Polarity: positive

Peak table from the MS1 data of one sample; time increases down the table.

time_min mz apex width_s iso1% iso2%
15.60 114.016 1.9e1 8 - -
15.60 927.266 1.8e1 3 - -
15.60 137.967 1.5e1 4 - -
15.61 606.598 3.0e1 7 - -
15.61 534.504 2.2e1 3 - -
15.61 506.474 1.7e1 9 - -
15.61 112.084 1.2e1 8 - -
15.62 525.525 1.9e1 9 - -
15.62 224.986 1.6e1 4 - -
15.63 576.547 3.3e1 6 - -
15.63 622.621 2.6e1 7 - -
15.63 650.659 2.5e1 6 - -
15.64 636.629 3.0e1 7 - -
15.64 658.623 2.4e1 4 - -
15.64 586.547 1.7e1 5 - -
15.64 183.964 1.6e1 6 - -
15.64 629.573 8.1e0 4 - -
15.64 536.515 3.6e1 25 - -
15.64 496.490 2.3e1 8 - -
15.64 646.617 2.0e1 3 - -
15.64 553.553 1.9e1 8 - -
15.64 587.540 1.3e1 6 - -
15.65 662.649 2.2e1 7 - -
15.65 498.502 1.9e1 6 - -
15.65 612.629 1.5e1 7 - -
15.65 472.470 9.8e0 5 - -
15.66 618.594 3.0e1 5 - -
15.66 592.574 2.9e1 4 - -
15.66 138.975 2.3e1 7 - -
15.66 528.557 1.7e1 6 - -
15.66 628.577 1.5e1 4 - -
15.66 659.626 1.3e1 6 - -
15.66 527.536 1.2e1 4 - -
15.66 354.929 1.1e1 5 - -
15.67 632.613 2.8e1 5 - -
15.67 111.787 7.1e0 5 - -
15.68 114.017 1.8e1 10 - -
15.68 629.609 1.7e1 7 - -
15.68 575.550 1.1e1 5 - -
15.69 610.617 2.8e1 7 - -
15.69 102.510 1.3e1 3 - -
15.69 110.523 1.1e1 9 - -
15.69 146.982 3.0e1 10 - -
15.69 105.960 9.1e0 9 - -
15.69 149.926 5.1e0 6 - -
15.70 608.596 3.3e1 6 - -
15.70 494.810 2.3e1 4 - -
15.70 581.583 2.2e1 8 - -
15.70 652.659 1.8e1 5 - -
15.71 115.962 3.0e1 4 - -
15.71 522.504 2.8e1 4 - -
15.71 764.445 2.6e1 3 - -
15.71 715.190 2.2e1 4 - -
15.71 572.520 1.7e1 2 - -
15.72 622.626 3.2e1 4 - -
15.72 102.129 2.2e1 12 - -
15.73 594.604 3.1e1 9 - -
15.73 715.208 1.9e1 3 - -
15.74 548.521 3.3e1 12 - -
15.74 644.611 2.1e1 6 - -
15.74 494.799 1.6e1 3 - -
15.74 158.964 1.3e1 8 - -
15.74 109.518 9.8e0 3 - -
15.75 301.141 1.2e1 4 - -
15.75 102.077 1.1e1 7 - -
15.75 786.513 9.1e0 7 - -
15.75 339.352 3.0e1 6 - -
15.75 588.549 2.8e1 8 - -
15.75 618.583 2.7e1 4 - -
15.75 607.619 2.1e1 4 - -
15.75 302.897 1.4e1 10 - -
15.75 716.698 1.2e1 4 - -
15.75 751.522 1.0e1 4 - -
15.76 576.553 3.1e1 3 - -
15.76 520.480 1.7e1 4 - -
15.76 683.642 7.1e0 7 - -
15.76 124.087 6.1e0 5 - -
15.77 624.627 3.2e1 7 - -
15.77 631.609 1.5e1 6 - -
15.77 585.498 9.1e0 3 - -
15.78 101.507 2.6e1 9 - -
15.78 672.636 2.5e1 4 - -
15.78 136.024 1.4e1 5 - -
15.79 648.644 2.9e1 5 - -
15.79 510.499 2.9e1 12 - -
15.79 508.487 2.1e1 10 - -
15.79 702.678 1.5e1 4 - -
15.79 533.486 9.1e0 6 - -
15.80 538.539 3.6e1 4 - -
15.80 602.572 3.0e1 4 - -
15.80 560.520 2.6e1 12 - -
15.80 549.512 1.7e1 4 - -
15.80 506.464 1.6e1 7 - -
15.80 396.228 1.1e1 4 - -
15.80 167.987 9.1e0 4 - -
15.80 524.517 3.7e1 30 - -
15.80 620.609 3.2e1 10 45 -
15.80 103.959 2.0e1 8 - -
15.80 546.496 1.9e1 4 - -
15.80 102.507 8.1e0 4 - -
15.81 582.587 3.0e1 12 - -
15.81 526.529 2.6e1 3 - -
15.81 567.563 2.3e1 7 - -
15.81 453.782 2.2e1 9 - -
15.81 537.505 2.2e1 10 - -
15.81 541.554 1.7e1 4 - -
15.81 494.818 1.3e1 4 - -
15.81 170.099 1.3e1 4 - -
15.81 101.967 8.1e0 7 - -
15.82 563.540 2.2e1 3 - -
15.82 688.671 1.6e1 3 - -
15.82 443.331 1.4e1 7 - -
15.83 245.881 3.0e1 16 - -
15.83 715.212 2.1e1 3 - -
15.83 670.649 1.5e1 4 - -
15.83 633.604 1.4e1 5 - -
15.83 124.089 8.1e0 5 - -
15.84 245.886 2.3e1 8 - -
15.84 674.646 1.9e1 8 - -
15.84 573.515 1.3e1 6 - -
15.84 684.657 1.1e1 5 - -
15.85 186.983 3.7e1 3 - -
15.85 636.641 3.3e1 9 - -
15.85 645.607 1.9e1 4 - -
15.85 677.673 1.4e1 5 - -
15.85 544.497 1.4e1 4 - -
15.86 596.613 3.6e1 5 - -
15.86 595.599 2.2e1 4 - -
15.86 607.584 1.7e1 6 - -
15.86 589.544 1.6e1 8 - -
15.86 527.506 1.1e1 3 - -
15.86 117.962 1.0e1 7 - -
15.86 504.441 1.0e1 3 - -
15.86 622.625 3.4e1 3 - -
15.86 137.966 1.2e1 5 - -
15.86 247.874 7.8e0 6 - -
15.87 632.614 3.5e1 5 - -
15.87 522.509 2.6e1 4 - -
15.87 593.580 1.8e1 3 - -
15.87 138.982 1.6e1 9 - -
15.87 613.644 8.1e0 3 - -
15.87 363.255 5.1e0 4 - -
15.88 339.349 2.3e1 3 - -
15.88 542.556 1.9e1 6 - -
15.89 146.982 3.7e1 14 - -
15.89 562.528 2.6e1 3 - -
15.89 715.195 2.2e1 7 59 -
15.89 581.589 2.1e1 5 - -
15.89 182.191 2.0e1 7 - -
15.89 678.680 1.8e1 6 - -
15.89 494.466 1.8e1 4 - -
15.89 528.533 1.7e1 4 - -
15.89 540.425 7.1e0 5 - -
15.89 480.456 6.1e0 4 - -
15.90 553.547 2.2e1 10 - -
15.90 718.704 1.4e1 6 - -
15.91 636.636 3.3e1 2 - -
15.91 510.506 2.6e1 14 - -
15.91 563.536 1.8e1 5 - -
15.91 679.670 1.3e1 5 - -
15.91 470.475 1.0e1 6 - -
15.91 112.518 3.8e1 16 - -
15.91 113.967 3.3e1 13 - -
15.91 186.977 3.2e1 5 - -
15.91 618.585 3.1e1 5 58 -
15.91 630.597 2.0e1 6 - -
15.91 136.020 1.6e1 4 - -
15.91 527.535 1.5e1 3 - -
15.91 684.666 1.3e1 3 - -
15.91 758.479 9.1e0 5 - -
15.92 702.683 1.4e1 4 - -
15.92 694.691 1.1e1 6 - -
15.92 497.490 9.1e0 3 - -
15.93 927.237 2.7e1 20 - -
15.93 565.560 2.4e1 12 - -
15.93 525.501 1.2e1 6 - -
15.93 450.368 7.1e0 3 - -
15.94 115.969 2.1e1 10 - -
15.94 137.971 1.3e1 5 - -
15.95 650.671 2.2e1 3 - -
15.95 443.342 1.3e1 3 - -
15.95 758.713 6.1e0 4 - -
15.96 145.961 2.3e1 3 - -
15.96 546.493 2.2e1 6 - -
15.96 628.567 1.8e1 7 - -
15.96 138.975 1.6e1 4 - -
15.97 596.613 3.4e1 5 - -
15.97 577.556 2.3e1 4 - -
15.97 339.343 1.9e1 5 - -
15.97 603.574 1.9e1 3 - -
15.97 224.992 1.6e1 7 - -
15.97 536.514 3.4e1 25 - -
15.97 666.686 1.4e1 6 - -
15.97 532.486 1.2e1 3 - -
15.97 300.891 8.2e0 7 - -
15.97 639.174 6.1e0 5 - -
15.98 548.520 3.5e1 8 - -
15.98 186.981 2.9e1 7 - -
15.98 100.010 2.6e1 4 - -
15.98 658.642 1.9e1 9 - -
15.98 112.087 1.3e1 5 - -
15.99 522.503 2.8e1 6 - -
15.99 496.482 1.9e1 5 - -
15.99 690.683 1.5e1 5 - -
15.99 617.591 1.4e1 3 - -
16.00 688.669 2.5e1 9 - -
16.00 539.532 2.2e1 5 - -
16.00 746.743 5.1e0 4 - -
16.01 510.493 2.7e1 4 - -
16.01 542.568 1.9e1 4 - -
16.01 178.990 1.1e1 6 - -
16.01 137.965 6.1e0 4 - -
16.02 524.523 3.1e1 5 - -
16.02 540.546 2.3e1 5 - -
16.02 553.538 2.3e1 6 - -
16.02 587.520 1.3e1 11 - -
16.02 284.920 2.6e1 5 - -
16.02 581.582 2.0e1 4 - -
16.02 499.486 9.3e0 5 - -
16.02 109.521 7.1e0 3 - -
16.03 406.326 3.2e1 4 - -
16.03 100.013 2.2e1 15 - -
16.03 518.458 9.1e0 5 - -
16.03 668.620 9.1e0 4 - -
16.03 113.073 5.1e0 4 - -
16.04 604.579 3.7e1 7 - -
16.04 632.619 3.6e1 6 - -
16.04 538.530 3.3e1 8 - -
16.04 406.335 3.1e1 4 - -
16.04 589.546 1.5e1 5 - -
16.04 102.092 1.0e1 6 - -
16.05 596.594 3.1e1 7 - -
16.05 646.627 2.8e1 12 - -
16.06 537.515 2.0e1 9 - -
16.06 413.272 1.7e1 6 - -
16.06 561.530 1.5e1 4 - -
16.06 692.709 1.1e1 4 - -
16.06 643.588 9.1e0 6 - -
16.06 485.495 6.1e0 6 - -
16.07 550.534 3.6e1 11 - -
16.07 508.485 2.7e1 7 - -
16.07 616.571 2.7e1 3 - -
16.08 241.885 1.6e1 7 - -
16.08 542.555 1.5e1 6 - -
16.08 696.642 1.1e1 3 - -
16.08 604.591 3.6e1 4 - -
16.08 577.556 1.5e1 3 - -
16.08 928.237 1.3e1 7 - -
16.08 619.438 1.2e1 4 - -
16.08 229.143 9.1e0 5 - -
16.08 224.999 8.1e0 6 - -
16.09 606.601 3.8e1 7 - -
16.09 618.596 3.2e1 5 - -
16.09 149.932 1.3e1 2 - -
16.10 140.998 3.3e1 5 - -
16.10 582.585 3.2e1 10 - -
16.10 622.627 2.9e1 5 - -
16.10 548.514 2.4e1 4 - -
16.10 512.503 2.1e1 3 - -
16.10 633.611 2.1e1 5 - -
16.10 638.659 2.0e1 8 - -
16.10 674.662 2.0e1 11 - -
16.10 664.677 2.0e1 6 - -
16.10 563.533 1.4e1 5 - -
16.10 758.749 6.1e0 3 - -
16.11 568.570 3.4e1 8 - -
16.11 182.191 2.3e1 4 - -
16.11 546.501 2.2e1 4 - -
16.11 217.110 1.5e1 3 - -
16.11 163.994 9.1e0 5 - -
16.12 662.664 2.9e1 3 - -
16.12 574.526 1.7e1 6 - -
16.12 136.023 1.7e1 7 - -
16.12 584.500 1.2e1 6 - -
16.12 730.691 7.1e0 4 - -
16.13 552.546 3.6e1 4 - -
16.13 652.676 2.4e1 5 - -
16.13 595.597 2.3e1 6 - -
16.13 676.687 1.7e1 5 - -
16.13 140.961 1.4e1 8 - -
16.13 617.608 1.3e1 4 - -
16.14 618.605 2.9e1 5 - -
16.14 522.500 2.5e1 7 - -
16.14 112.521 1.9e1 8 - -
16.14 102.078 1.4e1 5 - -
16.14 504.449 9.1e0 5 - -
16.14 713.662 6.1e0 7 - -
16.15 540.548 3.3e1 4 - -
16.15 634.630 3.2e1 7 - -
16.15 616.563 2.7e1 6 - -
16.15 579.566 2.2e1 6 - -
16.15 621.626 2.2e1 4 - -
16.15 523.493 2.0e1 5 - -
16.16 648.637 2.7e1 15 - -
16.16 662.635 2.7e1 5 - -
16.16 567.561 2.1e1 5 - -
16.16 509.486 1.7e1 8 - -
16.17 102.129 3.3e1 20 - -
16.17 593.580 2.4e1 7 - -
16.17 284.912 2.3e1 4 - -
16.17 531.439 1.2e1 4 - -
16.17 114.016 7.1e0 8 - -
16.18 552.556 3.8e1 4 - -
16.18 596.611 3.2e1 4 - -
16.18 560.524 2.2e1 5 - -
16.18 399.299 1.5e1 5 - -
16.18 625.645 1.1e1 4 - -
16.18 149.032 8.6e0 6 - -
16.19 614.558 1.9e1 3 - -
16.19 105.958 1.9e1 10 - -
16.19 586.525 1.8e1 7 - -
16.19 652.664 1.8e1 9 - -
16.19 658.631 1.8e1 3 - -
16.19 612.629 1.5e1 4 - -
16.19 142.959 1.0e1 6 - -
16.19 149.938 1.0e1 3 - -
16.19 129.991 7.8e0 2 - -
16.20 624.645 2.7e1 5 - -
16.20 113.015 2.6e1 4 - -
16.20 551.531 2.1e1 4 - -
16.20 583.586 1.7e1 4 - -
16.20 245.888 1.6e1 3 - -
16.20 677.664 1.1e1 4 - -
16.21 605.574 2.0e1 8 - -
16.22 538.524 3.5e1 5 - -
16.22 554.573 2.9e1 9 - -
16.23 550.530 3.6e1 12 - -
16.23 443.326 1.7e1 3 - -
16.23 530.455 1.2e1 3 - -
16.23 663.487 1.2e1 4 - -
16.23 600.572 1.1e1 5 - -
16.23 703.691 1.1e1 5 - -
16.24 568.580 3.7e1 7 - -
16.24 582.595 3.3e1 7 - -
16.24 562.517 2.5e1 5 - -
16.24 532.481 1.4e1 5 - -
16.24 521.481 1.3e1 5 - -
16.24 228.195 1.0e1 7 - -
16.24 684.640 1.2e1 6 - -
16.24 690.690 1.2e1 4 - -
16.24 470.480 1.1e1 4 - -
16.25 406.325 3.1e1 5 - -
16.25 588.540 2.6e1 5 - -
16.25 647.624 1.6e1 9 - -
16.25 217.111 1.4e1 7 - -
16.25 691.718 6.5e0 4 - -
16.26 552.543 3.6e1 3 - -
16.26 182.192 2.3e1 12 - -
16.26 642.601 2.0e1 3 - -
16.26 688.677 1.8e1 4 - -
16.26 534.511 1.8e1 5 - -
16.26 643.582 8.1e0 4 - -
16.26 516.448 6.1e0 6 - -
16.27 618.585 2.8e1 5 - -
16.27 524.525 2.7e1 4 - -
16.27 531.431 2.0e1 5 - -
16.27 546.477 1.6e1 5 - -
16.27 138.974 1.2e1 5 - -
16.27 101.011 9.1e0 3 - -
16.28 636.624 3.0e1 4 - -
16.28 553.562 2.4e1 9 - -
16.28 510.501 2.2e1 8 - -
16.28 651.664 1.8e1 4 - -
16.28 617.573 1.7e1 5 - -
16.28 506.485 1.1e1 3 - -
16.28 513.532 8.1e0 4 - -
16.28 251.185 7.1e0 6 - -
16.28 163.990 6.1e0 5 - -
16.29 186.983 2.7e1 8 - -
16.29 453.779 2.1e1 4 - -
16.29 605.565 1.8e1 5 - -
16.29 142.990 1.7e1 5 - -
16.29 656.611 1.4e1 3 - -
16.29 113.962 1.1e1 7 - -
16.30 102.131 3.1e1 4 - -
16.30 648.637 2.8e1 3 - -
16.30 610.621 2.4e1 3 - -
16.30 635.637 2.3e1 4 - -
16.30 508.476 1.6e1 5 - -
16.30 559.496 1.6e1 6 - -
16.30 541.553 1.1e1 3 - -
16.30 628.592 1.7e1 6 - -
16.30 157.082 1.0e1 9 - -
16.31 634.621 3.4e1 10 - -
16.31 574.518 2.0e1 3 - -
16.31 621.614 2.0e1 7 - -
16.31 595.581 1.8e1 4 - -
16.31 171.152 1.3e1 4 - -
16.31 407.319 1.2e1 4 - -
16.32 103.957 3.8e1 4 - -
16.32 525.510 1.7e1 3 - -
16.32 928.248 1.3e1 8 - -
16.32 100.010 1.2e1 3 - -
16.32 384.346 1.1e1 5 - -
16.32 677.679 8.7e0 6 - -
16.33 568.576 3.1e1 4 - -
16.33 630.597 2.4e1 9 - -
16.33 656.633 2.0e1 4 - -
16.33 614.567 1.7e1 5 - -
16.33 355.287 1.5e1 5 - -
